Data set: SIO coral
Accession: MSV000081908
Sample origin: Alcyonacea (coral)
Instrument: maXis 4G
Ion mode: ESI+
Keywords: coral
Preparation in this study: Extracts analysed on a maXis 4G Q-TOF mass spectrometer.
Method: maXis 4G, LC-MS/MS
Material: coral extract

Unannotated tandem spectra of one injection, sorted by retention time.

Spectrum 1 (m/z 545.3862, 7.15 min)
[211.210, 8%]
[301.182, 4%]
[301.204, 7%]
[302.210, 5%]
[317.178, 73%]
[318.181, 31%]
[319.163, 4%]
[335.187, 100%]
[336.188, 24%]

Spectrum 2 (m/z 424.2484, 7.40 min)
[137.132, 9%]
[300.232, 14%]
[321.191, 10%]
[323.093, 7%]
[342.251, 7%]
[343.256, 8%]
[364.235, 10%]
[424.249, 100%]

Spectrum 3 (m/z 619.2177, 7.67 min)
[261.242, 8%]
[316.228, 8%]
[444.224, 7%]
[445.230, 9%]
[446.234, 8%]
[455.274, 8%]
[460.192, 9%]
[466.014, 8%]
[471.216, 23%]
[472.169, 7%]
[472.224, 36%]
[472.310, 6%]
[473.226, 32%]
[474.242, 26%]
[475.248, 17%]
[476.254, 6%]
[483.174, 6%]
[487.212, 9%]
[488.161, 7%]
[488.215, 16%]
[489.222, 21%]
[490.234, 9%]
[491.234, 8%]
[497.197, 8%]
[498.206, 12%]
[499.208, 22%]
[500.215, 9%]
[514.205, 9%]
[516.223, 13%]
[532.208, 33%]
[533.216, 18%]
[534.219, 25%]
[540.020, 9%]
[561.210, 8%]
[564.591, 8%]
[619.217, 100%]

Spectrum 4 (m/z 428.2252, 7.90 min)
[135.112, 6%]
[188.990, 6%]
[194.073, 7%]
[368.198, 6%]
[428.226, 100%]

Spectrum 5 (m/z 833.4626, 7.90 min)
[131.080, 7%]
[249.147, 8%]
[313.275, 9%]
[335.265, 7%]
[346.226, 10%]
[421.244, 5%]
[428.139, 10%]
[428.226, 100%]
[429.228, 30%]
[430.226, 17%]
[431.226, 6%]
[681.760, 8%]

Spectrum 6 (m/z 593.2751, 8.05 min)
[165.051, 9%]
[166.051, 9%]
[434.242, 9%]
[447.214, 5%]
[459.214, 13%]
[460.232, 13%]
[461.222, 11%]
[463.205, 5%]
[477.224, 10%]
[493.249, 7%]
[506.222, 5%]
[520.247, 11%]
[533.249, 49%]
[534.256, 30%]
[535.212, 13%]
[535.263, 14%]
[547.262, 6%]
[551.279, 8%]
[561.217, 6%]
[578.270, 5%]
[590.366, 9%]
[593.273, 100%]

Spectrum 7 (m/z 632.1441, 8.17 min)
[109.108, 7%]
[157.038, 8%]
[391.214, 7%]
[463.230, 5%]
[544.081, 15%]
[630.433, 5%]
[632.144, 100%]

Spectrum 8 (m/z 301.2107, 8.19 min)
[123.122, 6%]
[206.184, 8%]
[240.239, 6%]
[241.238, 5%]
[257.247, 5%]
[258.249, 17%]
[259.235, 6%]
[275.258, 6%]
[276.262, 9%]
[277.263, 8%]
[301.210, 100%]

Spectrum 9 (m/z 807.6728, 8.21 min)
[97.023, 6%]
[184.070, 5%]
[196.077, 4%]
[277.212, 5%]
[283.215, 6%]
[295.189, 23%]
[295.310, 7%]
[296.189, 12%]
[313.206, 30%]
[314.205, 10%]
[315.203, 9%]
[316.205, 6%]
[331.215, 100%]
[331.292, 6%]
[332.219, 25%]
[333.172, 6%]
[333.234, 7%]
[349.225, 17%]
[350.225, 9%]
[367.232, 5%]
[396.387, 7%]
[551.434, 29%]
[551.615, 5%]
[552.439, 10%]
[553.446, 5%]
[554.456, 4%]
[567.842, 7%]
[569.448, 29%]
[570.446, 17%]
[571.451, 6%]
[587.449, 11%]
[588.455, 7%]

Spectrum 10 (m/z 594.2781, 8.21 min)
[175.110, 14%]
[204.108, 18%]
[217.127, 13%]
[285.153, 17%]
[291.196, 24%]
[296.197, 23%]
[310.308, 14%]
[313.199, 13%]
[331.211, 41%]
[388.213, 19%]
[431.190, 12%]
[433.242, 21%]
[445.207, 12%]
[446.221, 20%]
[447.205, 22%]
[460.230, 24%]
[461.234, 30%]
[462.217, 12%]
[473.240, 17%]
[488.222, 14%]
[491.229, 12%]
[503.236, 15%]
[505.222, 22%]
[520.245, 18%]
[532.250, 17%]
[533.255, 93%]
[534.257, 45%]
[547.256, 14%]
[551.437, 22%]
[575.274, 24%]
[591.253, 50%]
[591.453, 21%]
[591.514, 52%]
[592.241, 38%]
[592.516, 36%]
[594.278, 100%]

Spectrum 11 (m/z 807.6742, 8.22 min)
[151.073, 5%]
[184.074, 5%]
[279.208, 7%]
[287.147, 6%]
[295.192, 30%]
[296.192, 4%]
[313.204, 39%]
[313.270, 9%]
[314.203, 14%]
[331.161, 5%]
[331.214, 100%]
[332.140, 7%]
[332.222, 10%]
[333.214, 6%]
[333.246, 8%]
[334.253, 6%]
[335.194, 5%]
[349.223, 27%]
[351.225, 9%]
[551.433, 31%]
[552.436, 8%]
[569.366, 6%]
[569.409, 11%]
[569.443, 24%]
[587.445, 6%]
[588.447, 5%]
[804.587, 4%]
[805.506, 4%]

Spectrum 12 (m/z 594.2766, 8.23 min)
[226.217, 19%]
[349.227, 13%]
[434.244, 13%]
[447.221, 24%]
[459.223, 19%]
[460.233, 30%]
[461.226, 12%]
[462.237, 14%]
[477.193, 12%]
[488.245, 20%]
[490.259, 17%]
[491.236, 17%]
[492.246, 27%]
[505.230, 27%]
[515.231, 20%]
[519.232, 17%]
[533.155, 17%]
[533.250, 100%]
[534.257, 58%]
[535.240, 16%]
[536.281, 13%]
[551.431, 17%]
[563.231, 24%]
[564.232, 28%]
[565.281, 19%]
[591.265, 24%]
[591.366, 18%]
[591.516, 33%]
[592.257, 19%]
[592.370, 23%]
[592.524, 35%]
[594.277, 99%]

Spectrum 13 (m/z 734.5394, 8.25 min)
[119.088, 7%]
[142.120, 7%]
[250.253, 9%]
[253.082, 7%]
[254.249, 5%]
[268.262, 12%]
[272.260, 8%]
[284.256, 6%]
[286.271, 9%]
[379.317, 100%]
[380.321, 34%]
[504.482, 6%]
[522.488, 23%]
[523.485, 18%]
[524.494, 17%]
[540.446, 5%]
[540.496, 19%]
[541.511, 12%]
[558.436, 5%]
[558.502, 31%]
[559.509, 9%]
[732.391, 7%]
[734.548, 20%]

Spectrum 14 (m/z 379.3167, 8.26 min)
[378.298, 5%]
[379.241, 3%]
[379.317, 100%]

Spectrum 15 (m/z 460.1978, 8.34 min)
[144.045, 6%]
[180.069, 4%]
[194.077, 7%]
[199.046, 8%]
[199.074, 3%]
[213.043, 6%]
[226.048, 7%]
[264.161, 4%]
[270.244, 4%]
[276.231, 5%]
[289.226, 4%]
[296.134, 3%]
[310.151, 7%]
[334.232, 6%]
[348.196, 3%]
[348.251, 7%]
[349.244, 3%]
[380.219, 3%]
[381.229, 6%]
[400.174, 5%]
[401.175, 3%]
[402.167, 3%]
[458.462, 4%]
[460.197, 100%]

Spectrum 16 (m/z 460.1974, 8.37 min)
[165.128, 7%]
[166.046, 11%]
[177.099, 5%]
[178.120, 7%]
[180.063, 11%]
[181.045, 5%]
[194.078, 7%]
[199.054, 5%]
[226.051, 8%]
[228.229, 9%]
[232.137, 8%]
[240.067, 5%]
[252.226, 13%]
[254.077, 5%]
[268.092, 9%]
[276.228, 16%]
[277.230, 7%]
[296.120, 6%]
[324.148, 8%]
[334.230, 5%]
[338.175, 6%]
[348.249, 9%]
[380.219, 9%]
[400.173, 5%]
[413.227, 5%]
[460.198, 100%]

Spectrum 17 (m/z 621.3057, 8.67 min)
[183.098, 5%]
[255.213, 6%]
[261.094, 5%]
[435.230, 8%]
[447.118, 5%]
[447.211, 5%]
[448.223, 6%]
[449.232, 4%]
[462.238, 4%]
[463.214, 4%]
[473.227, 4%]
[489.263, 3%]
[490.251, 4%]
[506.234, 8%]
[507.240, 4%]
[507.286, 6%]
[508.269, 7%]
[517.259, 3%]
[534.265, 4%]
[535.270, 100%]
[536.188, 3%]
[536.272, 84%]
[537.223, 7%]
[537.275, 9%]
[538.289, 3%]
[540.000, 7%]
[618.160, 7%]
[619.174, 3%]
[619.474, 3%]
[621.305, 65%]

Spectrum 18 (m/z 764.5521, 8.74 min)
[107.084, 5%]
[121.103, 6%]
[135.120, 7%]
[150.082, 7%]
[210.210, 7%]
[225.218, 10%]
[252.268, 15%]
[264.265, 27%]
[265.253, 23%]
[266.253, 8%]
[282.279, 55%]
[283.283, 12%]
[294.151, 7%]
[295.214, 8%]
[300.289, 40%]
[301.289, 10%]
[308.258, 8%]
[312.253, 15%]
[313.148, 8%]
[318.256, 6%]
[358.297, 5%]
[552.499, 20%]
[553.492, 6%]
[554.496, 7%]
[570.513, 19%]
[571.418, 7%]
[571.508, 13%]
[572.526, 9%]
[588.520, 100%]
[589.517, 50%]
[590.519, 17%]
[690.314, 8%]
[746.532, 7%]
[747.553, 8%]
[761.591, 7%]
[764.548, 53%]

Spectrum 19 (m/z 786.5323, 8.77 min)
[340.281, 10%]
[398.278, 5%]
[516.309, 6%]
[592.480, 7%]
[610.497, 33%]
[611.503, 23%]
[612.510, 5%]
[632.159, 8%]
[652.516, 7%]
[706.518, 7%]
[786.532, 100%]

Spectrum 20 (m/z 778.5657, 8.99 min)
[109.097, 6%]
[119.088, 9%]
[123.112, 8%]
[141.016, 7%]
[149.130, 6%]
[185.057, 6%]
[210.178, 8%]
[252.271, 16%]
[264.270, 34%]
[265.264, 9%]
[266.251, 8%]
[270.276, 6%]
[282.277, 96%]
[283.282, 20%]
[284.251, 8%]
[290.248, 7%]
[300.288, 36%]
[301.291, 8%]
[302.313, 6%]
[326.270, 20%]
[340.282, 12%]
[518.498, 7%]
[530.494, 7%]
[536.502, 6%]
[548.500, 16%]
[566.513, 18%]
[567.512, 22%]
[584.525, 44%]
[585.532, 14%]
[602.532, 100%]
[603.537, 39%]
[604.542, 8%]
[661.929, 6%]
[757.201, 9%]
[760.552, 8%]
[778.566, 57%]

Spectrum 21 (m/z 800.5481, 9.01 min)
[184.075, 29%]
[185.076, 8%]
[399.287, 9%]
[461.875, 8%]
[624.514, 51%]
[625.460, 11%]
[625.521, 39%]
[626.525, 12%]
[666.502, 8%]
[796.631, 7%]
[797.621, 13%]
[798.531, 5%]
[798.618, 14%]
[800.550, 100%]

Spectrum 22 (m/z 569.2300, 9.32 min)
[158.963, 6%]
[181.086, 6%]
[253.070, 6%]
[432.233, 5%]
[455.148, 4%]
[461.229, 11%]
[468.204, 7%]
[470.218, 4%]
[471.209, 6%]
[481.177, 8%]
[482.177, 6%]
[483.182, 5%]
[495.196, 7%]
[506.262, 7%]
[533.248, 9%]
[540.185, 5%]
[541.232, 14%]
[542.236, 5%]
[543.228, 7%]
[566.568, 4%]
[569.230, 100%]

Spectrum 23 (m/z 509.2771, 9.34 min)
[508.547, 6%]
[508.587, 13%]
[509.277, 100%]

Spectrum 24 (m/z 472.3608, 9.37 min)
[125.061, 15%]
[126.063, 7%]
[153.055, 23%]
[171.064, 100%]
[172.070, 10%]
[229.149, 8%]
[283.191, 11%]
[284.188, 6%]
[395.318, 5%]

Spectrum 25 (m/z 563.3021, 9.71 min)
[251.159, 4%]
[266.141, 5%]
[310.314, 7%]
[378.272, 3%]
[419.211, 6%]
[433.199, 12%]
[434.237, 6%]
[435.249, 14%]
[435.321, 4%]
[436.257, 8%]
[447.210, 11%]
[448.231, 7%]
[461.231, 7%]
[462.250, 11%]
[506.248, 3%]
[507.277, 5%]
[508.267, 4%]
[517.257, 10%]
[534.258, 4%]
[535.266, 13%]
[535.310, 12%]
[536.266, 10%]
[536.318, 8%]
[548.274, 4%]
[563.299, 100%]

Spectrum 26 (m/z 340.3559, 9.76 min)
[95.106, 7%]
[184.167, 5%]
[214.202, 7%]
[338.339, 13%]
[340.357, 100%]

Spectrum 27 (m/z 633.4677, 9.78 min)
[50.933, 3%]
[106.031, 7%]
[108.049, 7%]
[109.049, 3%]
[109.105, 2%]
[196.044, 4%]
[210.221, 5%]
[226.213, 2%]
[228.231, 4%]
[263.257, 3%]
[266.251, 4%]
[269.147, 2%]
[284.258, 56%]
[285.229, 2%]
[285.260, 15%]
[286.268, 4%]
[298.218, 8%]
[300.235, 3%]
[316.229, 100%]
[317.231, 29%]
[318.230, 14%]
[319.222, 3%]
[423.267, 10%]
[526.423, 5%]
[533.246, 3%]
[592.059, 3%]
[593.281, 6%]
[615.457, 20%]
[616.465, 3%]
[633.468, 47%]

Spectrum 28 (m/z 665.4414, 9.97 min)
[108.047, 14%]
[138.004, 16%]
[140.018, 7%]
[143.145, 7%]
[171.991, 6%]
[177.088, 12%]
[207.098, 12%]
[211.204, 18%]
[222.179, 7%]
[228.228, 9%]
[245.043, 7%]
[250.132, 7%]
[270.243, 7%]
[284.255, 26%]
[285.263, 13%]
[298.213, 11%]
[300.231, 14%]
[316.227, 100%]
[316.292, 7%]
[317.233, 23%]
[318.224, 16%]
[318.247, 11%]
[319.254, 6%]
[320.147, 7%]
[330.191, 14%]
[332.196, 11%]
[348.199, 6%]
[349.202, 6%]
[409.265, 7%]
[455.248, 9%]
[456.218, 8%]
[456.251, 10%]
[647.432, 14%]
[648.428, 12%]
[649.428, 8%]
[665.437, 96%]

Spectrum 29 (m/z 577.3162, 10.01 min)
[237.183, 9%]
[419.186, 8%]
[433.209, 5%]
[434.212, 7%]
[434.245, 5%]
[435.256, 8%]
[436.253, 10%]
[447.212, 8%]
[448.214, 8%]
[461.230, 11%]
[506.230, 15%]
[507.272, 15%]
[508.280, 12%]
[517.252, 5%]
[520.229, 10%]
[534.263, 12%]
[535.271, 99%]
[536.275, 30%]
[537.275, 8%]
[574.483, 7%]
[575.453, 7%]
[577.316, 100%]

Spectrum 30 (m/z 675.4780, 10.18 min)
[104.983, 3%]
[109.100, 4%]
[111.120, 4%]
[122.011, 3%]
[210.223, 3%]
[224.238, 2%]
[256.222, 3%]
[266.246, 3%]
[273.969, 3%]
[284.220, 10%]
[284.257, 100%]
[285.222, 4%]
[285.264, 15%]
[286.259, 4%]
[298.217, 16%]
[299.217, 7%]
[313.296, 3%]
[316.228, 31%]
[317.189, 3%]
[317.232, 10%]
[326.267, 13%]
[327.274, 5%]
[342.242, 3%]
[351.248, 3%]
[358.238, 21%]
[359.239, 5%]
[423.331, 3%]
[465.272, 4%]
[615.460, 19%]
[616.463, 13%]
[617.453, 3%]
[618.455, 3%]
[657.471, 7%]
[658.481, 4%]
[673.473, 4%]
[675.478, 54%]
